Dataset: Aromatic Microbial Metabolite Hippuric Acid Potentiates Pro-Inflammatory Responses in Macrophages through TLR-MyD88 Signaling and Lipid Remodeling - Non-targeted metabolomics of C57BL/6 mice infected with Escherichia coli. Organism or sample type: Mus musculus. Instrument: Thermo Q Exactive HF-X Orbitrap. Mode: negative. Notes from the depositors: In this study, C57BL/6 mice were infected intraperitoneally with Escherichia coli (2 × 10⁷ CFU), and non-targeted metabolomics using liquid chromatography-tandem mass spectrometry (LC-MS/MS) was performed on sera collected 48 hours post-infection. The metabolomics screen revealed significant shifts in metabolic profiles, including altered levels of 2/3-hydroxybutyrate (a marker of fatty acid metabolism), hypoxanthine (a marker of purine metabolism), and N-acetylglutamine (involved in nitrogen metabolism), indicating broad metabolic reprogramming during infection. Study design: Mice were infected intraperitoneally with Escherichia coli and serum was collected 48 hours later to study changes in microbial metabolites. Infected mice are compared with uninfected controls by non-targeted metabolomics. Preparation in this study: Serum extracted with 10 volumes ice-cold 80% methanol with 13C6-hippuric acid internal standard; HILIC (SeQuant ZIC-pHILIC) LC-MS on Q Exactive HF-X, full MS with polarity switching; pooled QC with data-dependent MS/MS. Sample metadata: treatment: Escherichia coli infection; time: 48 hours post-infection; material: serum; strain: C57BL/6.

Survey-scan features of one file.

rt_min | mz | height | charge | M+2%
9.29 | 232.9248 | 2.2e5 | - | -
9.29 | 540.0546 | 2.0e5 | - | -
9.31 | 158.9521 | 4.0e6 | - | -
9.31 | 236.9295 | 3.7e6 | - | -
9.31 | 332.9174 | 8.3e5 | 1 | 8
9.31 | 296.8962 | 7.7e5 | - | -
9.31 | 314.9069 | 7.3e5 | - | -
9.31 | 220.0649 | 5.8e5 | - | -
9.31 | 254.9401 | 4.0e5 | - | -
9.31 | 237.9290 | 3.3e5 | 1 | -
9.31 | 282.0055 | 2.8e5 | - | -
9.31 | 410.8950 | 2.8e5 | - | -
9.31 | 238.9263 | 2.0e5 | - | -
9.32 | 124.0073 | 2.3e6 | - | -
9.32 | 103.0037 | 2.3e6 | - | -
9.32 | 214.0487 | 1.8e6 | - | -
9.32 | 205.0718 | 1.4e6 | 1 | -
9.32 | 161.0648 | 9.8e5 | - | -
9.32 | 222.9235 | 5.0e5 | - | -
9.34 | 85.0295 | 3.2e6 | 1 | -
9.34 | 78.9590 | 1.8e6 | - | -
9.34 | 207.0299 | 1.1e6 | 1 | -
9.34 | 162.9566 | 5.1e5 | - | -
9.34 | 198.9543 | 3.5e5 | - | -
9.34 | 244.0592 | 2.9e5 | - | -
9.34 | 179.0349 | 2.6e5 | - | -
9.36 | 84.0091 | 2.9e6 | - | -
9.36 | 91.0221 | 2.3e6 | - | -
9.36 | 180.9000 | 1.0e6 | - | -
9.36 | 298.0239 | 9.5e5 | 1 | -
9.36 | 142.0509 | 8.8e5 | - | -
9.36 | 242.0437 | 7.0e5 | - | -
9.36 | 137.0243 | 6.3e5 | - | -
9.36 | 266.0705 | 6.0e5 | - | -
9.36 | 266.0341 | 5.3e5 | - | -
9.36 | 135.0451 | 4.1e5 | - | -
9.36 | 340.9031 | 3.6e5 | 1 | -
9.36 | 316.0345 | 3.4e5 | - | -
9.36 | 308.0989 | 2.1e5 | - | -
9.36 | 272.0542 | 2.0e5 | - | -
9.38 | 130.0509 | 1.4e6 | - | -
9.38 | 182.0435 | 9.8e5 | 1 | -
9.38 | 116.0716 | 7.3e5 | - | -
9.38 | 264.0258 | 2.5e5 | - | -
9.42 | 563.2214 | 2.7e6 | 1 | 5
9.42 | 616.1332 | 2.5e6 | 1 | 4
9.42 | 274.0029 | 1.2e6 | 1 | -
9.42 | 307.5626 | 4.6e5 | 2 | -
9.42 | 148.0332 | 4.1e5 | - | -
9.42 | 128.9923 | 2.8e5 | - | -
9.42 | 182.0588 | 2.7e5 | - | -
9.42 | 174.0450 | 2.5e5 | - | -
9.42 | 174.0459 | 2.3e5 | - | -
9.42 | 174.0365 | 2.3e5 | - | -
9.44 | 258.9919 | 2.9e6 | 1 | 5
9.44 | 225.0994 | 2.7e6 | 1 | -
9.44 | 283.1050 | 1.2e6 | 1 | -
9.44 | 259.0129 | 6.9e5 | - | -
9.44 | 265.0193 | 6.0e5 | - | -
9.44 | 241.0120 | 4.1e5 | - | -
9.44 | 117.0556 | 2.8e5 | - | -
9.44 | 420.9743 | 2.6e5 | - | -
9.44 | 327.0724 | 2.6e5 | - | -
9.44 | 334.0270 | 2.0e5 | - | -
9.46 | 158.9521 | 2.0e6 | - | -
9.46 | 87.0451 | 1.4e6 | - | -
9.46 | 171.0064 | 1.2e6 | - | -
9.46 | 342.9967 | 1.2e6 | 1 | 5
9.46 | 300.0491 | 7.3e5 | - | -
9.46 | 166.0292 | 4.7e5 | - | -
9.46 | 276.9317 | 2.4e5 | - | -
9.46 | 245.0780 | 2.0e5 | - | -
9.48 | 172.9579 | 1.4e6 | - | -
9.48 | 101.0608 | 1.2e6 | - | -
9.48 | 74.0247 | 1.2e6 | - | -
9.48 | 455.1547 | 3.3e5 | 1 | -
9.48 | 161.0411 | 2.6e5 | - | -
9.48 | 342.0003 | 2.6e5 | - | -
9.48 | 154.9473 | 2.1e5 | - | -
9.49 | 136.0436 | 3.3e6 | - | -
9.49 | 382.1008 | 3.0e6 | 1 | -
9.49 | 115.0400 | 1.9e6 | 1 | -
9.49 | 143.0349 | 1.5e6 | - | -
9.49 | 89.0244 | 1.1e6 | - | -
9.49 | 108.0424 | 1.1e6 | - | -
9.49 | 218.0671 | 6.6e5 | - | -
9.49 | 254.0341 | 6.6e5 | - | -
9.49 | 545.5676 | 4.9e5 | 3 | -
9.49 | 243.0276 | 4.3e5 | - | -
9.49 | 258.9211 | 3.7e5 | - | -
9.49 | 408.9235 | 3.1e5 | - | -
9.49 | 268.0498 | 3.1e5 | - | -
9.49 | 79.9574 | 3.0e5 | - | -
9.49 | 126.0031 | 2.3e5 | - | -
9.49 | 397.9889 | 2.2e5 | - | -
9.49 | 265.1480 | 2.1e5 | - | -
9.51 | 818.8561 | 1.5e6 | 2 | -
9.51 | 174.0883 | 1.1e6 | - | -
9.51 | 76.9700 | 1.0e6 | - | -
9.51 | 161.0494 | 3.7e5 | - | -
